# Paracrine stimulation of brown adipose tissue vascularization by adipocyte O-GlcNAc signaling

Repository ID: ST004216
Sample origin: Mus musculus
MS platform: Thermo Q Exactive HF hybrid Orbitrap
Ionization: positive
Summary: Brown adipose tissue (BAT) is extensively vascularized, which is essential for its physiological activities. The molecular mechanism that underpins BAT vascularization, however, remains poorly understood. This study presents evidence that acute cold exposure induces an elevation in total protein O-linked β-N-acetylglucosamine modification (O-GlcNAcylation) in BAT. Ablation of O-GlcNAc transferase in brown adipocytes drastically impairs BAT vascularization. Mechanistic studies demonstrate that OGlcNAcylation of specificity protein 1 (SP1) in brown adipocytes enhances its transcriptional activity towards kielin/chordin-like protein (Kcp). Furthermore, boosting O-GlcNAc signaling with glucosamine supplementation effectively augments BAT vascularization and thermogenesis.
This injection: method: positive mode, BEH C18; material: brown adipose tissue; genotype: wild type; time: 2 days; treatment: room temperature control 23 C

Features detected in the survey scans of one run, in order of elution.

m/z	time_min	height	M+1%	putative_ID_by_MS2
141.9589	0.10	5.6e6	-
141.9588	0.24	6.4e6	-
141.9588	0.26	5.5e6	-
110.0089	0.54	1.9e7	4
128.0194	0.55	2.1e7	4
141.9588	0.55	7.8e6	-
112.0870	0.55	7.4e6	5
147.1129	0.56	5.1e7	0
128.0194	0.56	1.6e7	5
130.0864	0.57	2.1e7	7
156.0769	0.58	1.3e7	6	histidine, C6H9N3O2 [M+H]+
169.0949	0.58	5.7e6	6
239.1503	0.58	5.1e6	12	C11H19N4O2+
242.9254	0.60	2.4e7	3
226.9516	0.60	8.2e6	3
90.9767	0.60	7.9e6	-
106.9507	0.60	5.3e6	-
274.8732	0.61	3.1e7	3
258.8993	0.61	3.0e7	4
190.9121	0.61	1.1e7	2
290.8471	0.61	1.1e7	-
410.8480	0.61	8.1e6	5
478.8358	0.61	7.3e6	7
206.8860	0.61	7.3e6	-
326.8866	0.61	6.5e6	5
394.8740	0.61	6.4e6	6
342.8605	0.61	6.1e6	4
494.8098	0.61	6.0e6	5
426.8220	0.61	5.2e6	7
122.9246	0.61	3.2e7	1
105.1103	0.61	2.0e7	4
213.0750	0.61	7.7e6	7
104.1070	0.62	4.5e8	6	C5H14NO+
207.2069	0.62	6.9e6	-
175.1191	0.63	7.0e7	6	Arginine, C6H14N4O2 [M+H]+
203.0528	0.63	4.5e7	7
105.1104	0.63	3.0e7	2
219.0266	0.63	2.4e7	6
130.0499	0.63	2.1e7	-
90.0550	0.63	2.1e7	14
296.0658	0.63	1.2e7	-
265.1117	0.63	1.1e7	11
76.0394	0.63	9.5e6	-
169.0585	0.63	9.5e6	-
185.0325	0.63	7.4e6	-
104.1070	0.64	5.1e8	5	C5H14NO+
106.0499	0.64	3.2e7	3	C3H7NO3 [M+H]+
148.0040	0.64	3.0e7	2
120.0656	0.64	1.9e7	14
163.9778	0.64	1.4e7	-
265.2121	0.64	8.9e6	13
280.0919	0.64	8.6e6	8
162.1125	0.65	7.1e8	0	C7H16NO3+
130.0500	0.65	8.7e7	6
126.0221	0.65	6.6e7	2	C2H7NO3S [M+H]+
163.1158	0.65	5.7e7	3
184.0735	0.65	3.3e7	6	C7H15KNO2+
134.0449	0.65	1.5e7	-
251.0366	0.65	1.1e7	4
148.0798	0.65	7.1e6	11
133.0609	0.65	6.3e6	-
272.0892	0.65	5.3e6	10
215.0698	0.65	5.3e6	8
258.1100	0.66	2.0e8	9	C8H21NO6P+
120.0656	0.66	5.6e7	5
120.1020	0.66	2.3e7	6	C5H14NO2+
216.0633	0.66	1.6e7	5
110.0272	0.66	1.4e7	2
221.1861	0.66	1.3e7	10
102.0551	0.66	1.2e7	5
114.0663	0.66	1.1e7	4
279.1913	0.66	1.0e7	-
84.0445	0.66	8.9e6	5
176.1031	0.66	8.4e6	-
90.0551	0.67	6.6e7	4
146.1177	0.67	1.2e7	-	C7H16NO2+
237.1809	0.67	1.1e7	10
132.0768	0.68	8.8e8	5
134.0449	0.68	4.3e7	5	C4H7NO4 [M+H]+
120.1020	0.68	2.5e7	5	C5H14NO2+
249.1557	0.68	1.8e7	-
116.0703	0.68	1.1e7	-
133.0739	0.68	1.0e7	-
263.1461	0.68	6.1e6	-
132.0768	0.68	7.8e8	5
134.1175	0.68	1.9e8	7
251.1965	0.68	6.6e6	-
123.0554	0.69	1.9e8	7
134.1176	0.69	1.9e8	6
160.1334	0.69	9.3e7	9	C8H18NO2+
230.0958	0.69	4.3e7	8	Ergothioneine, C9H15N3O2S [M+H]+
244.0928	0.69	1.7e7	10
112.0506	0.69	1.7e7	-
162.0762	0.69	1.3e7	6
115.0367	0.69	1.3e7	4
248.1129	0.69	9.7e6	9
203.1393	0.69	7.1e6	8
102.0915	0.69	6.8e6	-
229.0881	0.69	5.6e6	19
70.0653	0.69	5.5e6	-
204.1232	0.70	2.5e8	0	C9H18NO4+
116.0707	0.70	2.0e8	4
137.0459	0.70	1.3e8	5
205.1266	0.70	2.5e7	4
72.0809	0.70	2.4e7	5
248.1493	0.70	1.3e7	9
113.0347	0.70	8.3e6	5
169.0358	0.70	7.2e6	4
238.0135	0.70	7.1e6	7
176.1283	0.70	6.1e6	8
212.0589	0.70	5.2e6	-
118.0863	0.71	1.6e8	0
123.0554	0.71	1.1e8	11
137.0459	0.71	1.1e8	6
269.0880	0.71	1.1e7	12
280.1390	0.71	9.7e6	12
119.0897	0.71	9.4e6	-
153.0408	0.72	2.9e7	6
150.0585	0.72	2.6e7	15	Methionine, C5H11NO2S [M+H]+
165.0548	0.72	1.2e7	10
136.0759	0.72	9.7e6	7	C8H10NO+
218.1388	0.72	8.0e6	11
182.0814	0.73	7.7e7	10	C9H12NO3+
133.0319	0.73	1.3e7	6	C5H9O2S+
118.0864	0.74	1.1e8	-
150.0585	0.74	6.9e7	6	Methionine, C5H11NO2S [M+H]+
123.0554	0.75	8.4e7	-
123.0554	0.77	7.7e7	-
172.9772	0.77	7.6e6	-
137.0460	0.78	4.1e7	-
123.0554	0.79	6.7e7	-
118.0864	0.81	2.9e7	-
172.9772	0.81	1.0e7	-
141.9588	0.83	5.4e6	-
172.9772	0.86	1.3e7	2
123.0554	0.89	6.7e7	-
98.9842	0.90	1.3e8	-
207.0054	0.90	6.1e6	6	C6H8O6P+
192.0868	0.90	5.7e6	-	C7H14NO5+
98.9841	0.91	2.0e8	0
98.9842	0.93	2.6e8	0
196.9612	0.93	2.9e7	-
192.0868	0.93	7.5e6	8	C7H14NO5+
261.0369	0.93	7.4e6	7
98.9842	0.94	2.6e8	0
123.0554	0.94	6.0e7	-
243.0264	0.94	1.1e7	7	C6H12O8P+
109.0285	0.94	6.0e6	6	C6H5O2+
247.0577	0.95	7.4e6	7
98.9842	0.95	1.9e8	-
123.0553	0.96	1.0e8	-
348.0701	0.96	1.2e7	10
204.1232	0.96	1.1e7	9	C9H18NO4+
169.0358	0.97	8.5e6	6	Uric acid, C5H4N4O3 [M+H]+
137.0459	0.99	5.5e7	10
124.0587	0.99	1.4e7	3
123.0553	1.00	2.1e8	7
150.0585	1.00	2.6e7	-	Methionine, C5H11NO2S [M+H]+
137.0459	1.01	9.8e7	6
153.0408	1.01	2.8e7	-
308.0910	1.01	6.9e6	10
133.0319	1.01	6.8e6	-	C5H9O2S+
150.0585	1.02	2.9e7	-	Methionine, C5H11NO2S [M+H]+
112.9999	1.02	6.0e6	2
113.0000	1.05	5.8e6	2
153.0408	1.08	3.1e7	6
98.9843	1.08	2.9e7	-
98.9843	1.15	1.6e7	-
113.0347	1.16	6.4e6	4	C4H5N2O2+
182.0814	1.19	2.2e7	10	C9H12NO3+
132.1020	1.21	1.7e7	-
130.0501	1.21	6.8e6	-
86.0965	1.22	1.1e7	-	C5H12N+
307.0830	1.23	6.5e7	26
308.0813	1.23	5.1e6	23
132.1020	1.26	5.3e7	-
86.0965	1.26	1.2e7	-	C5H12N+
172.9772	1.28	1.0e7	-
98.9843	1.28	9.7e6	-
98.9843	1.30	8.5e6	-
86.0966	1.30	8.3e6	-	C5H12N+
135.1208	1.33	5.8e6	-
137.0459	1.34	5.8e6	-
135.1208	1.37	3.1e7	-
364.0652	1.37	6.2e6	11
137.0459	1.38	6.5e6	-
132.1020	1.40	1.2e8	-
135.1208	1.40	4.1e7	6
89.1154	1.40	6.4e6	5
86.0965	1.41	2.3e7	0	C5H12N+
132.1020	1.43	1.4e8	7
86.0965	1.44	2.5e7	0	C5H12N+
132.1020	1.46	1.3e8	8
137.0459	1.48	1.1e7	-
132.1020	1.50	1.2e8	0
133.1054	1.51	8.6e6	7
132.1020	1.51	1.2e8	0
86.0965	1.51	2.0e7	-	C5H12N+
86.0965	1.54	2.1e7	-	C5H12N+
137.0459	1.56	2.4e7	-
